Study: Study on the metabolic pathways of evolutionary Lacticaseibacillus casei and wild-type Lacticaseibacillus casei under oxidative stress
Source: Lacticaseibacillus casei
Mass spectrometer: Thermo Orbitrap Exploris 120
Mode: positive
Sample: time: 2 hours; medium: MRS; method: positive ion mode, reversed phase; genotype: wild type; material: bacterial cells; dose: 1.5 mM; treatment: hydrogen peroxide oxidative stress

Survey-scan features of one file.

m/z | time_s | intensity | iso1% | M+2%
342.177 | 70 | 2.4e6 | - | -
230.102 | 70 | 2.0e6 | - | -
389.203 | 71 | 3.5e6 | - | -
190.107 | 71 | 4.0e6 | - | -
448.210 | 71 | 3.5e6 | - | -
487.251 | 71 | 3.3e6 | 27 | -
204.087 | 71 | 2.2e6 | - | -
578.297 | 71 | 2.1e6 | - | -
301.130 | 71 | 3.7e6 | - | -
625.341 | 71 | 2.8e6 | 33 | -
232.027 | 71 | 2.2e6 | - | -
499.299 | 71 | 2.1e6 | - | -
228.171 | 71 | 8.0e6 | 16 | -
447.203 | 71 | 2.4e6 | - | -
199.108 | 72 | 5.2e6 | - | -
306.166 | 72 | 3.0e6 | - | -
361.172 | 73 | 7.4e6 | 16 | -
313.174 | 73 | 6.7e6 | 34 | -
110.020 | 73 | 5.5e6 | - | -
232.129 | 73 | 6.9e6 | 9 | 17
233.113 | 73 | 5.6e6 | 17 | -
205.118 | 73 | 4.2e6 | 10 | -
333.176 | 73 | 2.7e6 | - | -
767.405 | 73 | 2.5e6 | 48 | -
317.218 | 73 | 2.2e6 | - | -
237.087 | 73 | 1.5e7 | 11 | -
385.209 | 73 | 3.0e6 | - | -
615.273 | 73 | 2.4e6 | 31 | -
320.145 | 74 | 2.8e6 | - | -
219.134 | 74 | 2.4e6 | - | -
230.113 | 74 | 1.3e7 | 10 | -
110.020 | 74 | 7.8e6 | - | -
573.251 | 74 | 5.3e6 | - | -
127.050 | 74 | 2.4e6 | - | -
383.696 | 74 | 2.2e6 | - | -
90.008 | 74 | 2.0e6 | - | -
473.715 | 74 | 9.7e6 | 42 | -
383.204 | 74 | 4.8e6 | - | -
98.984 | 74 | 2.3e6 | - | -
334.180 | 74 | 2.1e6 | 33 | -
290.171 | 75 | 6.1e6 | 15 | -
321.172 | 75 | 2.0e6 | - | -
100.076 | 75 | 1.4e7 | - | -
347.193 | 75 | 3.2e6 | - | -
542.257 | 75 | 3.0e6 | 19 | -
348.177 | 75 | 2.8e6 | - | -
222.644 | 75 | 2.5e6 | 18 | -
118.086 | 75 | 1.4e7 | 7 | -
430.198 | 75 | 4.0e6 | 42 | -
345.250 | 75 | 3.8e6 | 19 | -
173.128 | 75 | 3.1e6 | 18 | -
487.215 | 75 | 3.0e6 | 26 | -
284.640 | 75 | 2.7e6 | 35 | -
146.081 | 75 | 4.2e6 | - | -
74.060 | 75 | 2.2e6 | - | -
427.709 | 76 | 1.2e7 | 45 | -
246.206 | 76 | 6.1e6 | 14 | -
485.235 | 76 | 6.0e6 | 25 | -
212.103 | 76 | 9.8e6 | - | -
568.273 | 76 | 5.4e6 | 29 | -
264.144 | 76 | 4.2e6 | - | -
262.140 | 76 | 3.3e6 | - | -
320.182 | 76 | 2.7e6 | 24 | -
371.156 | 76 | 2.6e6 | 20 | -
296.033 | 76 | 9.9e6 | 12 | -
274.176 | 76 | 9.9e6 | - | -
558.252 | 76 | 4.0e6 | 32 | -
187.108 | 76 | 2.8e6 | - | -
300.004 | 76 | 2.6e6 | - | -
255.006 | 76 | 2.6e6 | - | -
341.182 | 76 | 2.3e6 | 32 | -
260.160 | 76 | 3.2e6 | 19 | -
332.182 | 77 | 8.9e6 | 13 | -
246.145 | 77 | 6.7e6 | 14 | -
88.076 | 77 | 4.0e6 | - | -
331.198 | 77 | 3.5e6 | 15 | -
303.166 | 77 | 1.3e7 | 14 | -
318.166 | 78 | 4.7e6 | 18 | -
276.155 | 78 | 7.2e6 | 13 | -
98.512 | 78 | 1.2e7 | - | -
173.078 | 78 | 3.4e6 | - | -
282.191 | 78 | 2.8e6 | - | -
371.240 | 78 | 2.6e6 | 16 | -
151.096 | 79 | 8.3e6 | 6 | -
72.081 | 79 | 2.8e6 | - | -
196.154 | 79 | 2.4e6 | - | -
526.262 | 79 | 1.9e6 | 29 | -
190.107 | 79 | 1.3e7 | 11 | -
361.172 | 80 | 3.4e6 | 17 | -
199.108 | 80 | 2.4e6 | 9 | -
195.123 | 80 | 3.2e6 | 19 | -
436.690 | 80 | 2.3e6 | 46 | -
389.239 | 80 | 2.1e6 | - | -
357.213 | 80 | 5.0e6 | 19 | -
250.165 | 80 | 2.0e6 | 29 | -
345.213 | 80 | 2.0e6 | 15 | -
173.116 | 80 | 2.2e6 | 16 | -
530.257 | 80 | 2.1e6 | 24 | -
306.166 | 81 | 5.9e6 | 14 | -
317.218 | 81 | 2.6e6 | 14 | -
320.172 | 81 | 5.1e6 | - | -
214.119 | 81 | 2.2e6 | - | -
440.225 | 82 | 6.9e6 | 23 | -
187.144 | 82 | 3.6e6 | 19 | -
348.176 | 82 | 2.1e6 | 14 | -
600.262 | 82 | 3.1e6 | 30 | -
98.512 | 82 | 1.4e7 | - | -
203.139 | 83 | 5.7e6 | 12 | -
630.273 | 83 | 3.3e6 | - | -
228.171 | 83 | 2.0e6 | - | -
297.102 | 83 | 1.4e7 | 13 | 4
587.261 | 83 | 7.4e6 | - | -
304.150 | 83 | 6.8e6 | 14 | -
98.512 | 84 | 1.3e7 | - | -
543.241 | 84 | 8.9e6 | 26 | 6
263.173 | 84 | 2.7e6 | - | -
365.192 | 84 | 2.7e6 | 21 | -
412.717 | 84 | 2.6e6 | 42 | -
423.197 | 84 | 2.6e6 | 19 | -
144.066 | 84 | 2.5e6 | - | -
313.648 | 84 | 4.7e6 | 8 | -
272.124 | 84 | 4.7e6 | - | -
269.113 | 85 | 2.9e6 | 14 | -
290.171 | 85 | 2.1e6 | - | -
588.263 | 85 | 5.1e6 | 26 | -
81.521 | 85 | 3.7e6 | - | -
473.235 | 85 | 9.3e6 | 23 | 4
393.211 | 86 | 2.5e6 | 40 | -
213.087 | 86 | 1.1e7 | 12 | -
90.507 | 86 | 4.1e6 | - | -
195.076 | 86 | 3.0e6 | 10 | -
233.113 | 86 | 2.8e6 | 10 | -
290.135 | 87 | 1.1e7 | 14 | -
371.156 | 87 | 2.1e6 | - | -
98.512 | 87 | 1.4e7 | - | -
351.176 | 87 | 2.7e6 | 16 | -
359.193 | 87 | 2.5e6 | - | -
86.060 | 87 | 5.6e6 | 5 | -
335.643 | 87 | 3.9e6 | 29 | -
296.124 | 88 | 3.3e6 | 16 | -
246.206 | 88 | 4.5e6 | 15 | -
276.155 | 88 | 3.2e6 | 13 | -
245.095 | 89 | 5.3e6 | 13 | -
337.161 | 89 | 2.4e6 | 15 | -
98.512 | 89 | 1.5e7 | - | -
110.020 | 89 | 1.1e7 | - | -
158.961 | 89 | 9.6e6 | - | -
182.985 | 89 | 7.8e6 | - | -
375.188 | 89 | 3.9e6 | 17 | -
113.964 | 89 | 3.0e6 | - | -
334.161 | 90 | 3.5e6 | - | -
99.512 | 90 | 2.8e6 | - | -
199.988 | 90 | 2.0e6 | - | -
294.181 | 90 | 2.2e6 | 12 | -
346.197 | 91 | 5.1e6 | 12 | -
345.213 | 91 | 5.3e6 | 14 | -
443.225 | 91 | 4.4e6 | 18 | -
253.118 | 92 | 5.1e6 | 13 | -
256.177 | 92 | 1.1e7 | 11 | -
401.688 | 92 | 4.1e6 | 36 | -
430.230 | 93 | 3.0e6 | 19 | -
631.276 | 93 | 2.5e6 | - | -
368.145 | 93 | 2.1e6 | 19 | -
400.219 | 94 | 3.7e6 | - | -
317.182 | 94 | 5.2e6 | 13 | -
335.643 | 94 | 2.2e6 | 30 | -
144.048 | 94 | 2.6e6 | - | -
531.241 | 95 | 1.2e7 | 26 | 6
334.161 | 95 | 3.7e6 | - | -
348.177 | 95 | 2.1e6 | 15 | -
226.119 | 95 | 2.3e6 | 12 | -
304.150 | 96 | 5.1e6 | 13 | -
90.008 | 96 | 2.6e6 | - | -
356.685 | 96 | 2.4e6 | 34 | -
283.129 | 98 | 5.2e6 | 14 | -
182.081 | 98 | 9.3e6 | 10 | -
485.236 | 98 | 6.0e6 | 26 | -
294.145 | 98 | 4.9e6 | 16 | -
254.647 | 99 | 3.5e6 | 28 | -
260.161 | 99 | 2.8e6 | 12 | -
318.166 | 99 | 2.6e6 | 14 | -
385.220 | 99 | 2.6e6 | 17 | -
251.103 | 99 | 2.0e6 | 15 | -
480.225 | 99 | 6.9e6 | 52 | -
305.645 | 100 | 1.9e6 | - | -
111.020 | 100 | 4.4e6 | - | -
256.177 | 100 | 2.4e6 | 10 | -
216.142 | 100 | 2.1e6 | - | -
276.155 | 101 | 4.5e6 | 12 | -
343.198 | 101 | 4.0e6 | 18 | -
351.176 | 101 | 2.1e6 | - | -
99.044 | 102 | 4.2e6 | 8 | -
212.000 | 102 | 2.6e6 | - | -
297.108 | 102 | 2.5e6 | - | -
610.284 | 102 | 2.4e6 | - | -
298.115 | 102 | 2.4e6 | 13 | -
318.202 | 103 | 2.4e6 | 16 | -
98.512 | 104 | 1.4e7 | - | -
247.129 | 104 | 8.1e6 | 13 | -
347.193 | 104 | 9.6e6 | 17 | 2
416.196 | 104 | 3.4e6 | 46 | -
267.134 | 105 | 2.3e6 | 15 | -
157.097 | 105 | 4.6e6 | 9 | -
238.124 | 106 | 2.1e6 | 25 | -
470.236 | 107 | 1.5e7 | 47 | -
199.108 | 107 | 5.5e6 | 10 | -
276.155 | 108 | 5.0e6 | 13 | -
345.225 | 108 | 2.7e6 | 18 | -
290.171 | 108 | 5.6e6 | 12 | -
297.108 | 108 | 2.1e6 | - | -
209.126 | 108 | 2.5e6 | - | -
253.130 | 109 | 6.2e6 | - | -
329.182 | 109 | 6.1e6 | - | -
366.214 | 109 | 4.8e6 | 21 | -
77.999 | 109 | 2.0e6 | - | -
568.273 | 109 | 2.4e6 | - | -
281.113 | 109 | 3.4e6 | - | -
499.252 | 109 | 3.0e6 | 22 | -
282.120 | 110 | 3.0e6 | 10 | -
186.956 | 110 | 5.1e6 | - | -
199.113 | 110 | 2.7e6 | 17 | -
260.161 | 111 | 8.8e6 | 13 | -
348.177 | 112 | 3.6e6 | 16 | -
376.102 | 112 | 4.3e6 | 13 | -
304.151 | 112 | 2.0e6 | - | -
359.229 | 114 | 4.1e6 | 16 | -
288.192 | 114 | 9.3e6 | 14 | -
318.166 | 114 | 4.9e6 | 14 | -
375.188 | 114 | 2.1e6 | - | -
318.203 | 115 | 3.8e6 | - | -
320.182 | 116 | 8.5e6 | 15 | -
246.145 | 116 | 7.6e6 | 11 | -
332.182 | 116 | 6.5e6 | 11 | -
390.187 | 116 | 5.3e6 | 15 | -
322.174 | 116 | 3.1e6 | 32 | -
209.092 | 116 | 2.4e6 | 10 | -
334.161 | 116 | 3.5e6 | 14 | 21
98.512 | 116 | 1.5e7 | - | -
110.020 | 116 | 9.8e6 | - | -
362.192 | 116 | 3.2e6 | 17 | -
141.959 | 117 | 6.4e6 | - | -
113.964 | 117 | 2.9e6 | - | -
310.129 | 118 | 1.3e7 | 19 | -
511.251 | 118 | 7.2e6 | 24 | -
237.637 | 118 | 4.4e6 | 17 | -
290.171 | 118 | 4.3e6 | 17 | -
556.273 | 118 | 2.6e6 | 29 | -
410.174 | 118 | 1.3e7 | 25 | 8
181.097 | 118 | 3.7e6 | - | -
473.235 | 118 | 4.0e6 | 23 | -
103.054 | 119 | 1.1e7 | 10 | -
131.049 | 119 | 8.7e6 | 14 | -
107.049 | 119 | 3.8e6 | 10 | -
550.163 | 119 | 2.7e6 | 40 | -
227.103 | 119 | 2.3e6 | - | -
265.155 | 119 | 2.0e6 | - | -
190.086 | 119 | 2.0e6 | - | -
348.177 | 119 | 5.2e6 | 13 | -
167.084 | 119 | 5.0e6 | - | -
266.011 | 119 | 3.8e6 | 11 | -
219.134 | 119 | 3.4e6 | - | -
714.235 | 119 | 2.6e6 | 43 | -
167.083 | 119 | 5.5e6 | - | -
276.155 | 119 | 2.8e6 | - | -
549.156 | 119 | 2.2e6 | - | -
149.060 | 120 | 1.0e7 | - | -
166.093 | 121 | 1.2e7 | - | -
304.187 | 121 | 4.4e6 | 16 | -
168.090 | 121 | 5.2e6 | - | -
166.098 | 121 | 8.5e6 | - | -
361.172 | 122 | 2.0e6 | 20 | -
189.123 | 122 | 2.0e6 | - | -
103.054 | 122 | 5.4e6 | - | -
118.086 | 123 | 8.7e6 | - | -
132.102 | 123 | 7.6e6 | - | -
86.096 | 123 | 2.3e6 | - | -
98.512 | 124 | 1.4e7 | - | -
237.087 | 126 | 7.2e6 | 14 | -
90.507 | 126 | 3.2e6 | - | -
249.619 | 126 | 2.9e6 | 26 | -
290.171 | 127 | 4.9e6 | - | -
120.081 | 127 | 1.0e7 | - | -
98.512 | 127 | 1.5e7 | - | -
88.509 | 127 | 2.6e6 | - | -
113.964 | 128 | 3.2e6 | - | -
260.161 | 128 | 2.6e6 | 14 | -
303.166 | 128 | 2.6e6 | 12 | -
389.203 | 128 | 2.1e6 | - | -
259.153 | 129 | 2.5e6 | 24 | -
110.020 | 130 | 1.0e7 | - | -
246.145 | 130 | 6.3e6 | 13 | 2
98.512 | 131 | 1.4e7 | - | -
99.512 | 131 | 2.6e6 | - | -
469.241 | 131 | 2.3e6 | - | -
132.066 | 131 | 2.0e6 | 8 | -
203.139 | 131 | 2.3e6 | 11 | -
334.161 | 132 | 4.8e6 | 16 | -
90.055 | 132 | 2.6e6 | - | -
348.177 | 132 | 4.8e6 | 15 | -
77.999 | 132 | 2.1e6 | - | -
390.186 | 133 | 2.4e6 | 19 | 22
286.176 | 133 | 4.4e6 | 15 | -
373.208 | 133 | 2.6e6 | 15 | -
90.008 | 135 | 2.5e6 | - | -
430.230 | 135 | 4.1e6 | - | -
290.171 | 135 | 3.2e6 | 13 | -
260.161 | 136 | 3.4e6 | 13 | -
141.959 | 136 | 6.0e6 | - | -
224.092 | 137 | 3.2e6 | 13 | -
317.182 | 138 | 1.4e7 | 15 | -
98.512 | 138 | 1.4e7 | - | -
288.192 | 138 | 4.8e6 | 14 | -
332.182 | 139 | 4.2e6 | 12 | -
141.959 | 140 | 5.8e6 | - | -
394.699 | 140 | 5.4e6 | 41 | -
334.197 | 140 | 3.5e6 | 16 | -
445.241 | 140 | 3.2e6 | 24 | -
98.512 | 141 | 1.4e7 | - | -
162.149 | 141 | 2.5e6 | 11 | -
219.134 | 141 | 4.9e6 | 12 | -
233.150 | 141 | 2.6e6 | 12 | -
295.129 | 141 | 7.6e6 | 18 | 2
143.118 | 142 | 5.6e6 | 8 | -
171.113 | 143 | 3.0e6 | 11 | -
274.176 | 143 | 3.5e6 | 14 | -
152.071 | 143 | 2.6e6 | 10 | -
320.182 | 144 | 4.4e6 | 16 | -
345.185 | 144 | 4.0e6 | 18 | 20
311.124 | 144 | 4.0e6 | 17 | -
303.167 | 145 | 2.2e6 | 14 | -
318.166 | 146 | 7.3e6 | 16 | -
113.964 | 146 | 2.6e6 | - | -
173.129 | 146 | 2.5e6 | 20 | -
209.092 | 146 | 4.9e6 | 11 | -
246.145 | 146 | 2.9e6 | 12 | -
400.219 | 147 | 7.0e6 | 19 | 3
113.964 | 147 | 2.6e6 | - | -
613.295 | 148 | 2.0e6 | - | -
215.103 | 149 | 2.1e6 | 12 | -
247.129 | 150 | 9.5e6 | 11 | 1
261.145 | 150 | 4.3e6 | 12 | -
243.134 | 150 | 2.1e6 | 15 | -
98.512 | 151 | 1.2e7 | - | -
162.149 | 153 | 5.0e6 | 10 | -
260.161 | 153 | 4.8e6 | 11 | -
362.192 | 154 | 3.5e6 | 17 | -
346.197 | 154 | 2.0e6 | 13 | -
240.181 | 155 | 1.5e7 | 11 | -
217.105 | 155 | 4.2e6 | 10 | -
261.090 | 155 | 2.4e6 | 11 | 5
290.171 | 155 | 7.9e6 | 14 | -
286.176 | 156 | 2.1e6 | - | -
220.118 | 157 | 5.7e6 | 10 | -
281.107 | 157 | 2.2e6 | 13 | -
276.156 | 159 | 2.4e6 | 13 | -
252.643 | 159 | 2.1e6 | 27 | -
304.150 | 159 | 2.8e6 | 19 | -
242.186 | 160 | 1.2e7 | 12 | -
338.169 | 160 | 7.1e6 | 32 | -
272.161 | 160 | 4.1e6 | 12 | -
235.108 | 161 | 2.1e6 | 16 | -
318.166 | 161 | 2.8e6 | 15 | -
201.123 | 161 | 5.6e6 | 10 | -
187.132 | 162 | 5.7e6 | 18 | -
203.139 | 162 | 3.3e6 | 11 | -
634.779 | 162 | 2.7e6 | 64 | -
281.150 | 162 | 2.3e6 | 16 | -
411.217 | 162 | 1.2e7 | 43 | -
400.219 | 163 | 3.4e6 | - | -
132.102 | 163 | 7.1e6 | - | -
143.118 | 163 | 6.7e6 | 7 | -
310.140 | 163 | 2.8e6 | 17 | -
86.097 | 163 | 2.4e6 | - | -
171.113 | 164 | 3.2e6 | 9 | -
288.192 | 164 | 2.4e6 | 14 | -
260.161 | 164 | 6.6e6 | 10 | -
251.150 | 164 | 4.1e6 | 15 | -
471.257 | 164 | 2.6e6 | 24 | -
274.176 | 164 | 2.5e6 | 14 | -
233.150 | 165 | 5.4e6 | 11 | -
697.314 | 165 | 2.2e6 | 38 | -
219.129 | 165 | 6.9e6 | 25 | -
424.147 | 165 | 6.4e6 | 34 | -
304.187 | 165 | 2.9e6 | 18 | -
751.374 | 165 | 5.9e6 | 39 | 10
237.123 | 165 | 2.2e6 | 13 | -
880.364 | 166 | 3.0e6 | 93 | -
441.725 | 166 | 3.0e6 | 46 | -
416.214 | 166 | 2.9e6 | 18 | -
326.638 | 166 | 2.8e6 | 30 | -
534.260 | 166 | 7.4e6 | 52 | -
372.206 | 166 | 6.7e6 | 36 | -
517.773 | 166 | 3.4e6 | 52 | -
419.715 | 166 | 2.5e6 | - | -
262.152 | 167 | 8.8e6 | 51 | -
256.149 | 167 | 4.9e6 | 42 | -
531.586 | 167 | 2.0e6 | 73 | -
223.108 | 167 | 8.6e6 | 11 | -
347.193 | 167 | 7.2e6 | 12 | -
392.725 | 167 | 5.5e6 | 41 | -
